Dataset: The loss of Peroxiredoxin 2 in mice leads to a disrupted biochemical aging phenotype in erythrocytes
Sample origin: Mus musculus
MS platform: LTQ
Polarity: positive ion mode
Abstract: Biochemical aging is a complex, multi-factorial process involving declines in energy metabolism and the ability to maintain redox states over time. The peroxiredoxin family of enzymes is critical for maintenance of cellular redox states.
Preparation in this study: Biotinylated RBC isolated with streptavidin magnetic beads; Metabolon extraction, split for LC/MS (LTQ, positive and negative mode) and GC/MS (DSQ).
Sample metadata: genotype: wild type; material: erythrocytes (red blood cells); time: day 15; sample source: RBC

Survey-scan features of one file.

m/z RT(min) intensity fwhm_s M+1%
479.1 6.19 4.9e4 8 -
308.1 6.19 4.1e4 11 -
800.1 6.19 3.3e4 3 -
475.3 6.19 2.8e4 8 -
383.4 6.19 2.6e4 8 -
241.1 6.19 2.5e4 15 -
678.4 6.19 2.4e4 7 -
272.1 6.19 2.4e4 21 -
849.4 6.19 2.1e4 4 -
415.8 6.19 2.0e4 5 -
462.4 6.19 1.4e4 6 -
836.0 6.20 7.0e4 10 55
876.5 6.20 6.2e4 5 -
528.3 6.20 5.9e4 10 -
284.2 6.20 3.9e4 5 -
902.6 6.20 3.7e4 9 -
505.3 6.20 3.7e4 4 -
270.2 6.20 3.6e4 7 -
542.2 6.20 3.5e4 6 -
336.2 6.20 3.2e4 4 -
506.2 6.20 3.2e4 12 -
521.1 6.20 3.1e4 12 -
529.9 6.20 2.8e4 5 -
318.8 6.20 2.8e4 5 -
741.4 6.20 2.6e4 3 -
277.1 6.20 2.5e4 9 -
376.2 6.20 2.4e4 3 -
288.2 6.20 2.3e4 6 -
556.2 6.20 2.3e4 4 -
722.6 6.20 2.3e4 10 -
740.0 6.20 2.1e4 8 -
547.2 6.20 1.8e4 4 -
265.1 6.20 1.7e4 12 -
890.0 6.21 5.6e4 11 -
439.3 6.21 4.7e4 4 -
859.2 6.21 4.4e4 4 -
874.5 6.21 4.4e4 8 -
797.5 6.21 3.9e4 7 -
222.1 6.21 3.6e4 4 -
226.2 6.21 3.5e4 14 -
838.8 6.21 3.2e4 7 -
701.2 6.21 2.9e4 10 -
743.7 6.21 2.8e4 2 -
315.1 6.21 2.4e4 4 -
954.9 6.21 2.4e4 5 -
388.2 6.21 2.2e4 5 -
524.7 6.21 2.2e4 5 -
729.8 6.21 1.8e4 4 -
460.3 6.21 1.6e4 2 -
541.2 6.21 1.6e4 6 -
363.0 6.21 1.5e4 7 -
868.5 6.21 1.5e4 3 -
569.6 6.21 1.5e4 4 -
899.2 6.21 1.4e4 4 -
833.8 6.22 6.8e4 2 -
519.4 6.22 5.0e4 5 52
856.8 6.22 4.4e4 3 -
218.9 6.22 4.0e4 9 -
846.4 6.22 3.0e4 3 -
840.6 6.22 2.8e4 3 -
293.1 6.22 2.7e4 16 -
448.4 6.22 2.7e4 5 -
768.4 6.22 2.6e4 8 -
771.7 6.22 2.6e4 4 -
255.1 6.22 2.6e4 12 -
920.5 6.22 2.5e4 10 -
764.5 6.22 2.2e4 4 -
379.1 6.22 1.7e4 2 -
622.8 6.22 1.6e4 6 -
679.7 6.22 1.6e4 6 -
735.2 6.22 1.5e4 4 -
832.6 6.22 6.9e4 5 -
660.4 6.22 5.5e4 3 -
745.4 6.22 5.4e4 4 -
890.3 6.22 4.8e4 4 -
904.5 6.22 4.3e4 2 54
759.7 6.22 3.0e4 4 -
429.1 6.22 2.9e4 7 -
271.1 6.22 2.8e4 5 -
491.8 6.22 2.6e4 6 -
326.1 6.22 2.5e4 2 -
455.3 6.22 2.5e4 3 -
250.0 6.22 2.5e4 3 -
696.4 6.22 2.5e4 3 -
252.1 6.22 2.4e4 6 -
461.4 6.22 2.2e4 4 -
414.8 6.22 2.2e4 5 -
695.2 6.22 2.2e4 3 -
949.5 6.22 2.1e4 2 -
267.1 6.22 2.1e4 9 -
335.1 6.22 2.1e4 3 -
893.4 6.22 1.9e4 7 -
652.5 6.22 1.7e4 2 -
887.8 6.22 1.5e4 4 -
348.3 6.22 1.3e4 3 -
440.1 6.23 7.0e4 7 -
223.0 6.23 6.9e4 20 -
831.6 6.23 6.0e4 8 -
861.7 6.23 5.6e4 4 -
298.1 6.23 4.7e4 7 -
362.1 6.23 4.6e4 4 -
212.1 6.23 4.6e4 15 -
801.9 6.23 4.4e4 4 -
318.2 6.23 4.4e4 3 -
437.8 6.23 4.3e4 4 -
377.2 6.23 3.7e4 5 -
306.0 6.23 3.6e4 6 -
481.6 6.23 3.1e4 3 -
552.8 6.23 3.1e4 5 -
865.3 6.23 3.1e4 5 -
385.4 6.23 3.1e4 7 -
384.3 6.23 3.0e4 10 -
344.1 6.23 3.0e4 6 -
700.8 6.23 3.0e4 3 -
754.3 6.23 3.0e4 5 -
484.3 6.23 3.0e4 6 -
755.6 6.23 2.9e4 7 -
415.2 6.23 2.6e4 8 -
221.0 6.23 2.5e4 14 -
614.4 6.23 2.5e4 3 -
662.0 6.23 2.4e4 4 -
214.3 6.23 2.4e4 5 -
781.2 6.23 2.2e4 3 -
548.9 6.23 2.0e4 2 -
683.9 6.23 1.8e4 4 -
664.4 6.23 1.5e4 2 -
618.6 6.23 1.3e4 5 -
279.0 6.23 7.3e4 9 -
863.0 6.23 5.6e4 2 55
450.0 6.23 4.9e4 5 34
531.1 6.23 4.1e4 4 -
533.4 6.23 3.8e4 7 -
774.4 6.23 3.1e4 4 -
464.2 6.23 2.7e4 11 -
878.5 6.23 2.6e4 4 -
239.1 6.23 2.5e4 6 -
872.4 6.23 2.4e4 6 -
889.4 6.23 2.4e4 2 -
548.0 6.23 2.4e4 4 -
289.1 6.23 2.3e4 15 -
817.8 6.23 2.2e4 4 78
699.3 6.23 2.2e4 4 -
258.3 6.23 1.9e4 5 -
529.2 6.23 1.8e4 4 -
458.2 6.23 1.7e4 5 -
360.3 6.24 6.9e4 14 -
851.2 6.24 5.7e4 3 -
268.1 6.24 5.1e4 8 -
860.4 6.24 4.5e4 4 -
861.3 6.24 4.4e4 5 -
533.0 6.24 3.6e4 4 -
375.3 6.24 3.4e4 4 -
446.3 6.24 3.4e4 4 -
903.7 6.24 2.6e4 4 -
850.0 6.24 2.0e4 6 -
247.1 6.24 2.0e4 10 -
592.5 6.24 1.9e4 5 -
596.3 6.24 1.7e4 2 -
733.4 6.24 1.7e4 5 -
291.0 6.24 1.6e4 11 -
373.1 6.24 1.1e4 3 -
519.1 6.25 7.3e4 3 -
503.2 6.25 7.0e4 5 -
744.5 6.25 6.9e4 6 -
278.3 6.25 5.7e4 6 -
432.5 6.25 4.2e4 7 -
445.3 6.25 4.0e4 6 -
719.7 6.25 2.7e4 4 -
532.2 6.25 2.6e4 8 -
900.3 6.25 2.6e4 3 -
775.8 6.25 2.4e4 4 -
552.3 6.25 2.3e4 3 -
776.6 6.25 2.2e4 5 74
753.6 6.25 2.1e4 5 -
236.1 6.25 2.1e4 20 -
403.4 6.25 2.0e4 4 -
866.7 6.25 1.9e4 5 -
346.1 6.25 1.9e4 15 -
317.2 6.25 1.9e4 2 -
843.7 6.25 1.8e4 2 -
550.0 6.25 1.7e4 5 -
820.6 6.25 1.4e4 6 -
723.0 6.25 1.4e4 4 -
633.7 6.25 1.1e4 2 -
824.8 6.25 7.4e4 6 -
796.4 6.25 6.3e4 7 -
337.0 6.25 4.4e4 7 -
191.1 6.25 4.0e4 4 -
902.0 6.25 3.5e4 3 -
534.3 6.25 3.3e4 4 -
875.4 6.25 2.9e4 6 -
666.4 6.25 2.7e4 3 -
454.9 6.25 2.7e4 6 -
293.9 6.25 2.6e4 4 -
290.1 6.25 2.2e4 18 -
782.3 6.25 2.1e4 4 -
742.7 6.25 2.0e4 4 -
702.2 6.25 1.9e4 4 -
242.1 6.25 1.9e4 18 -
509.3 6.25 1.8e4 4 -
